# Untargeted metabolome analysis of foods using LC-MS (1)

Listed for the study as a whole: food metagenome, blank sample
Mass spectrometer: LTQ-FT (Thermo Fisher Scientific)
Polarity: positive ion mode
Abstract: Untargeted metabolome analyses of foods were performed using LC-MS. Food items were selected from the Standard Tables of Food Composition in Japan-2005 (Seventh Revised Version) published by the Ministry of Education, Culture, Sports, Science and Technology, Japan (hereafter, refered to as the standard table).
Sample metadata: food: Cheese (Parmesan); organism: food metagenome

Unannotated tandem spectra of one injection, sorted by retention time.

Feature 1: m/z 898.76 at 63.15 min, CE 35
mass, intensity
881.33, 100
810.59, 60
864.51, 48
874.38, 40
869.69, 32
840.60, 28
865.47, 22
809.94, 21
811.55, 21
821.40, 20
831.06, 20
701.41, 18
871.92, 17

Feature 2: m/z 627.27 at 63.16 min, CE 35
mass, intensity
583.63, 100
610.04, 87
608.61, 73
613.21, 67
302.28, 61
598.77, 54
584.41, 54
611.02, 47
566.07, 45
578.24, 44
464.39, 38
607.51, 35
560.12, 33
593.76, 29

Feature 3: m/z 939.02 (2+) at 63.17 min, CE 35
mass, intensity
890.18, 100
1483.81, 36
881.39, 30
742.61, 30
909.57, 24
583.45, 21
1295.74, 18
1382.71, 18
1153.58, 17
921.77, 17
908.57, 16
922.63, 16
840.45, 12
1294.94, 12

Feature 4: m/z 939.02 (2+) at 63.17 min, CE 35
mass, intensity
890.85, 100
881.89, 26
1485.66, 26
841.53, 22
743.09, 22
922.98, 22
1296.75, 20
584.41, 16
925.73, 15
1154.48, 15
1384.68, 13
1383.59, 13
1484.74, 13
909.65, 12

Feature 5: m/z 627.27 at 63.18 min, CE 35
mass, intensity
609.79, 100
590.91, 76
472.80, 68
546.55, 61
473.51, 60
608.93, 44
471.53, 40
446.82, 38
612.31, 37
415.15, 35
395.29, 32
451.70, 31
540.22, 30
461.38, 30

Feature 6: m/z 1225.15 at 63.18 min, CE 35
mass, intensity
1163.26, 100
1184.97, 89
1177.61, 52
1040.07, 50
1029.35, 50
1137.67, 44
1078.95, 41
1193.26, 38
1151.74, 37
1141.94, 36
942.94, 32
1073.85, 30
1208.27, 28
684.02, 25

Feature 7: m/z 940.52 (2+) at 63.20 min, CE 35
mass, intensity
890.21, 100
1483.77, 25
742.59, 24
1295.75, 23
909.55, 22
1153.65, 21
1382.68, 21
583.52, 20
840.71, 17
922.03, 16
908.53, 13
725.40, 13
970.55, 12
881.59, 12

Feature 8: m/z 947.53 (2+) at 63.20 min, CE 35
mass, intensity
1833.69, 100
1831.97, 88
1054.52, 64
917.09, 58
1012.11, 58
938.95, 52
1410.50, 43
1811.88, 40
1081.44, 32
1875.12, 32
929.41, 32
882.31, 32
1778.78, 31
1823.04, 31

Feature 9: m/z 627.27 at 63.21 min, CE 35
mass, intensity
585.21, 100
610.40, 92
619.61, 74
581.97, 60
584.55, 59
600.34, 41
381.50, 36
489.97, 33
497.07, 27
456.32, 25
373.35, 25
606.51, 24
574.51, 23
615.04, 23

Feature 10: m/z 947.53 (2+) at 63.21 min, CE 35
mass, intensity
1861.78, 100
1871.96, 84
1870.53, 47
1889.00, 28
1895.37, 25
925.01, 25
1011.51, 25
690.95, 20
1042.87, 18
927.10, 18
915.86, 18
917.00, 17
930.33, 16
1367.10, 15

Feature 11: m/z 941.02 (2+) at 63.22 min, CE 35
mass, intensity
1868.28, 100
891.01, 94
742.89, 47
890.39, 44
922.57, 38
882.00, 37
841.50, 33
1383.60, 32
1485.65, 31
909.40, 29
1384.72, 28
584.45, 27
1297.56, 26
1154.62, 24

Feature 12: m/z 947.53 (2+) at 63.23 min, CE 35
mass, intensity
1853.60, 100
1038.52, 45
892.09, 43
1086.02, 37
1040.01, 29
1851.36, 29
982.21, 26
909.69, 26
1559.49, 23
880.29, 22
1438.65, 22
964.09, 20
843.35, 18
679.73, 17

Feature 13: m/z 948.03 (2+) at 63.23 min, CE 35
mass, intensity
1895.45, 100
1894.19, 67
1885.94, 49
1008.54, 45
1683.44, 32
919.66, 32
927.64, 31
1892.15, 27
869.12, 27
1194.40, 25
996.19, 24
1017.12, 19
792.06, 18
619.81, 16

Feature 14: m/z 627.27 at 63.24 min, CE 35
mass, intensity
612.69, 100
605.98, 96
617.91, 82
610.49, 71
620.10, 46
588.51, 43
517.69, 37
619.47, 34
609.09, 33
451.59, 29
585.05, 26
587.67, 25
465.66, 24
609.88, 24

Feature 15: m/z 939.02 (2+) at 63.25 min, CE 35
mass, intensity
890.88, 100
743.18, 30
1485.92, 28
1484.84, 28
881.86, 27
890.22, 26
909.39, 25
1153.62, 24
1297.55, 22
840.61, 22
841.35, 20
1154.59, 20
1383.96, 19
1384.74, 17

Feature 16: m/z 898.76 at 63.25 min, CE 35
mass, intensity
810.63, 100
874.45, 58
811.54, 43
770.14, 34
869.19, 33
878.64, 32
809.56, 27
881.35, 26
864.53, 25
739.34, 23
835.14, 21

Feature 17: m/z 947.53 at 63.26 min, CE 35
mass, intensity
882.16, 100
925.93, 59
932.29, 49
930.47, 48
939.24, 42
683.67, 38
800.65, 37
581.05, 37
929.43, 34
762.17, 33
748.84, 28
893.62, 26
496.34, 23
873.20, 20

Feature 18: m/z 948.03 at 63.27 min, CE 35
mass, intensity
934.08, 100
773.10, 88
929.10, 86
929.90, 85
793.38, 82
477.13, 66
936.78, 59
823.54, 57
886.59, 46
334.69, 45
947.72, 41
683.38, 41
726.72, 39
883.42, 38

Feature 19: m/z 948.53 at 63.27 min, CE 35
mass, intensity
927.22, 100
930.54, 99
896.72, 86
879.52, 75
938.82, 69
898.49, 65
659.38, 58
292.07, 50
785.34, 33
634.19, 33
849.92, 32
421.70, 31
702.80, 30
840.54, 29

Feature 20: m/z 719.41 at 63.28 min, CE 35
mass, intensity
707.46, 100
709.19, 45
705.06, 27
710.08, 18
694.10, 12
701.36, 9
405.97, 9
682.17, 9
692.92, 8
694.79, 6

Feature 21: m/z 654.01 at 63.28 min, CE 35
mass, intensity
636.63, 100
643.71, 89
634.92, 84
550.40, 81
634.06, 72
635.92, 67
405.78, 47
644.64, 42
602.60, 31
616.17, 28

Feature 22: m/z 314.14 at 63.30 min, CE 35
mass, intensity
268.07, 100
296.06, 50
166.09, 14

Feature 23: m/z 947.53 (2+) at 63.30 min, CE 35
mass, intensity
1864.60, 100
917.25, 26
923.82, 20
1008.02, 20
1821.16, 19
1833.08, 18
788.02, 16
1819.56, 16
899.18, 14
931.06, 14
935.93, 12
926.08, 11
828.71, 11
893.29, 10

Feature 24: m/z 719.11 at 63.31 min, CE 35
mass, intensity
709.45, 100
707.40, 92
705.30, 30
708.77, 25
696.49, 18
406.08, 17
706.50, 16
692.65, 14
676.16, 10
526.46, 9
550.52, 9
588.80, 9
704.32, 8
668.36, 7

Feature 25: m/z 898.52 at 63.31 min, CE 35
mass, intensity
810.54, 100
835.28, 44
881.56, 33
811.61, 30
861.80, 30
870.20, 30
778.13, 28
869.29, 27
880.79, 23
405.92, 23
840.46, 23
825.90, 22
875.94, 21

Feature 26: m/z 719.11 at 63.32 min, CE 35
mass, intensity
707.32, 100
709.10, 90
705.06, 24
710.05, 20
682.39, 18
694.83, 18
705.72, 16
701.94, 14
685.79, 13
667.33, 13
691.85, 11
696.13, 10
683.62, 9
694.02, 8

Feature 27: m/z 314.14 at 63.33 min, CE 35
mass, intensity
268.08, 100
296.01, 49
166.01, 15

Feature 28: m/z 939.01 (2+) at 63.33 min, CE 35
mass, intensity
889.51, 100
908.55, 52
1294.60, 41
1482.73, 40
1381.71, 37
880.64, 36
1152.64, 35
583.47, 30
840.03, 28
969.56, 24
921.39, 22
741.93, 22
1039.49, 18
1253.67, 15

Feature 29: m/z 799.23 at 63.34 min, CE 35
mass, intensity
781.63, 100
786.81, 87
779.38, 79
769.02, 71
783.52, 61
785.72, 57
760.28, 56
778.27, 55
788.14, 53
784.75, 53
406.09, 52
727.15, 48

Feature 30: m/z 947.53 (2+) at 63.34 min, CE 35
mass, intensity
1860.73, 100
1104.60, 41
935.95, 32
939.12, 31
930.54, 28
925.73, 27
1326.88, 24
929.60, 22
1449.17, 21
1071.92, 21
1076.11, 21
1082.64, 16
968.32, 15
888.84, 14
